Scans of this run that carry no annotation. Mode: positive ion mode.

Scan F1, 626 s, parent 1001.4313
88.1133,2% 100.1125,4% 102.1304,3% 628.5425,2% 653.5684,3% 654.5606,2% 703.5803,2% 883.8596,2% 895.8714,2% 1001.4396,100%

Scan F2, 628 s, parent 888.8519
263.2372,5% 575.5035,22% 577.5179,6% 587.5035,10% 589.5173,100% 591.5327,93% 601.5174,97% 603.5333,34% 615.5345,28% 871.7744,28%

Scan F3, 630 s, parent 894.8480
88.1130,13% 551.5041,3% 552.5073,3% 577.5193,3% 578.5177,4% 623.4973,1% 834.7451,1% 834.7691,1% 859.7000,2% 894.8382,100%

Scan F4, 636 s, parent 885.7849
278.2791,1% 601.5187,14% 603.5359,7% 605.5513,2% 629.5499,2% 629.6376,2% 784.5847,2% 867.7766,4% 868.7826,1% 885.7829,100%

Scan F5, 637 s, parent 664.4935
369.3497,100% 440.2041,3% 496.2674,4% 552.3321,5% 629.5504,17% 647.4407,4%

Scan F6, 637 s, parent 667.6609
135.1175,3% 147.1178,5% 161.1333,5% 243.2117,4% 369.3515,83% 370.3553,100%

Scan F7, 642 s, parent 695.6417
369.3525,27% 370.3555,94% 371.3593,100% 372.3622,40% 580.5378,74% 678.6159,3% 695.6437,82%

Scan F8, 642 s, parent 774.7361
83.0874,6% 100.1132,100% 184.0743,10% 345.2115,11% 346.2137,6% 369.3589,4% 370.3572,5%

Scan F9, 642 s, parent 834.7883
535.5051,21% 537.5239,78% 561.5253,100% 563.5378,18% 575.5055,22% 577.5253,8% 589.5523,6% 774.5844,15% 817.7717,11% 834.7886,97%

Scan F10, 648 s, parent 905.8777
576.5081,9% 603.5349,55% 604.5379,100% 605.5492,50% 606.5530,98% 607.5654,19% 608.5683,36% 631.5643,7% 632.5687,15% 888.8072,6%

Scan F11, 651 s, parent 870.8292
573.4866,2% 575.5188,1% 579.5327,1% 580.5359,8% 581.5411,19% 582.5441,25% 583.5466,16% 599.5030,1% 853.7305,1% 870.8260,100%

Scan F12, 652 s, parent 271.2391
88.1108,19% 127.9559,70% 147.1202,18% 169.9647,100% 210.9827,22% 210.9956,22% 229.1573,20% 253.2117,16% 254.1490,32% 271.2395,59%

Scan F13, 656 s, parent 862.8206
561.5222,7% 563.5380,30% 565.5532,57% 575.5018,13% 577.5179,7% 589.5537,71% 591.5692,5% 603.5314,4% 845.7928,12% 862.8146,100%

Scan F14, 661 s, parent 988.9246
100.1134,2% 603.5175,1% 604.5287,2% 688.6374,2% 689.6219,2% 689.6521,2% 953.5949,2% 971.8440,2% 971.8867,1% 988.9175,100%

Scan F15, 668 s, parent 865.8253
565.5566,21% 566.5587,39% 577.5142,7% 578.5288,13% 591.5697,20% 592.5743,46% 594.5815,6% 805.5881,7% 848.8128,13% 865.8293,100%

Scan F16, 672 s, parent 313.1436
88.1149,4% 91.0558,88% 105.0276,6% 149.0237,100% 205.0849,39% 253.1030,3% 269.0317,7%

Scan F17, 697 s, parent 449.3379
59.0630,38% 88.1119,1% 102.1287,1% 350.3409,6% 366.2105,2% 449.3397,100%

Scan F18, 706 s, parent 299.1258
88.1138,16% 96.9517,12% 105.0306,7% 130.9378,71% 180.9777,10% 187.0008,100% 212.1385,12% 243.0633,35% 255.0203,12% 299.1273,73%

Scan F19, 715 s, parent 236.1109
98.9763,31% 113.0596,11% 124.0889,10% 158.0122,52% 159.0653,100% 180.1093,10% 194.0918,21% 194.1295,15% 219.1137,12% 236.1133,79%

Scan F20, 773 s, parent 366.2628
88.1132,61% 201.0463,10% 223.1082,5% 279.0930,100% 282.1793,3% 324.1928,3% 331.2521,4% 366.2607,28%

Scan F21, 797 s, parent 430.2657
88.1134,53% 100.1135,15% 102.1288,37% 262.9791,6% 311.2929,7% 344.9864,11% 345.2345,7% 384.3317,7% 413.2968,6% 430.2605,100%

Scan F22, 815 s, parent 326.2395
88.1136,100% 89.1161,6% 100.1136,5% 181.0148,4% 224.1228,5% 225.0827,4% 239.1476,12% 265.9562,6% 265.9883,10% 309.2271,25%

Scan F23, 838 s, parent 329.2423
88.1133,16% 98.9847,100% 102.1279,7% 174.9918,47% 176.9890,22% 181.0496,6% 250.9990,20% 252.9964,46% 270.1432,5% 329.2450,46%

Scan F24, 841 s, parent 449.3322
59.0632,100% 350.3421,16% 366.1822,3% 366.2161,4%

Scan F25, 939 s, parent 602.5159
88.0769,6% 88.1134,39% 525.2142,3% 602.5161,100%

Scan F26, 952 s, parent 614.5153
100.1132,20% 266.9999,1% 281.0160,4% 295.0318,1% 549.3274,1% 563.3428,6% 579.3722,7% 597.3878,2% 597.4523,2% 614.5159,100%

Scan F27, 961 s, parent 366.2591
88.1130,62% 201.0464,10% 223.1076,5% 279.0931,100% 282.1820,4% 331.2548,4% 366.2636,25%

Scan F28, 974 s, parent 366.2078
88.1131,54% 201.0458,11% 223.1094,5% 279.0940,100% 324.1938,4% 331.2487,4%

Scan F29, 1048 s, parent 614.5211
100.1131,21% 252.9804,1% 266.9976,2% 281.0158,5% 295.0302,2% 563.3427,6% 579.3757,7% 597.3826,4% 597.4510,2% 614.5157,100%

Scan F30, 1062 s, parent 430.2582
88.1133,54% 100.1129,14% 102.1289,32% 262.9805,6% 311.2965,5% 325.9545,3% 344.9843,14% 370.0189,4% 413.2942,4% 430.2567,100%

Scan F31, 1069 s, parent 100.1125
53.0415,4% 55.0580,100% 83.0879,74% 100.1141,65%

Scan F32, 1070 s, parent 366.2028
88.1133,27% 100.1124,4% 201.0466,7% 223.1112,9% 265.1308,5% 279.0945,100% 296.9170,7% 314.9184,4% 331.9531,4% 366.1989,40%

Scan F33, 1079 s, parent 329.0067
59.0643,4% 98.9849,100% 100.1120,5% 174.9923,39% 176.9899,20% 250.9988,23% 252.9998,39% 270.1461,6% 312.1662,4% 329.0042,85%

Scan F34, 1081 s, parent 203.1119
82.9993,100% 101.0092,73% 102.0929,6% 111.0041,6% 119.0209,5% 143.0184,19% 143.0341,8% 143.0549,88% 173.1068,8% 203.1119,36%

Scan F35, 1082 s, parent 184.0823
82.9987,100% 84.0837,8% 101.0073,50% 101.1058,15% 124.0257,70% 142.0837,9% 142.9733,7% 143.0155,19% 143.0542,67% 143.0949,7%

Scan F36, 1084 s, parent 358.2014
98.9766,6% 214.9635,3% 229.0415,5% 256.9644,100% 297.9914,9% 341.0940,70% 358.2013,11%

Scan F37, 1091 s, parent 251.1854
59.0512,7% 121.0290,12% 149.0221,100% 175.1304,6% 177.0541,21% 205.0841,10% 209.1331,6% 209.1534,5% 233.1498,5% 251.1839,42%

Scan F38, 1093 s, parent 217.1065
54.9886,7% 98.9757,81% 114.9176,12% 118.0869,27% 155.0700,8% 157.0173,27% 158.0119,39% 173.0799,12% 199.1023,7% 217.1056,100%

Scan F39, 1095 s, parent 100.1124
53.0417,4% 55.0582,100% 83.0879,71% 100.1146,60%

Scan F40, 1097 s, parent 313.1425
91.0555,73% 149.0236,100% 205.0867,31% 214.1537,3% 239.0672,7% 271.9404,4% 313.1458,61%

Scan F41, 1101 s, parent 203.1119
82.9987,100% 101.0085,75% 101.9498,5% 143.0187,21% 143.0550,98% 161.0714,5% 161.0955,6% 162.0023,4% 186.1153,6% 203.1125,33%

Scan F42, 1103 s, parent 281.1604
98.9763,36% 127.0882,28% 158.9980,25% 197.0937,23% 198.1266,24% 214.9461,23% 221.0479,22% 222.1264,32% 239.1535,28% 281.1591,100%

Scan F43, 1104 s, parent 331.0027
91.0550,35% 98.9852,87% 149.0250,48% 150.0263,36% 176.9935,36% 206.0891,29% 252.9994,30% 254.9934,27% 314.1490,100% 331.0040,79%

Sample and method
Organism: Homo sapiens
Clinical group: scleroderma with PAH
Material: plasma
Treatment: peak exercise
Method: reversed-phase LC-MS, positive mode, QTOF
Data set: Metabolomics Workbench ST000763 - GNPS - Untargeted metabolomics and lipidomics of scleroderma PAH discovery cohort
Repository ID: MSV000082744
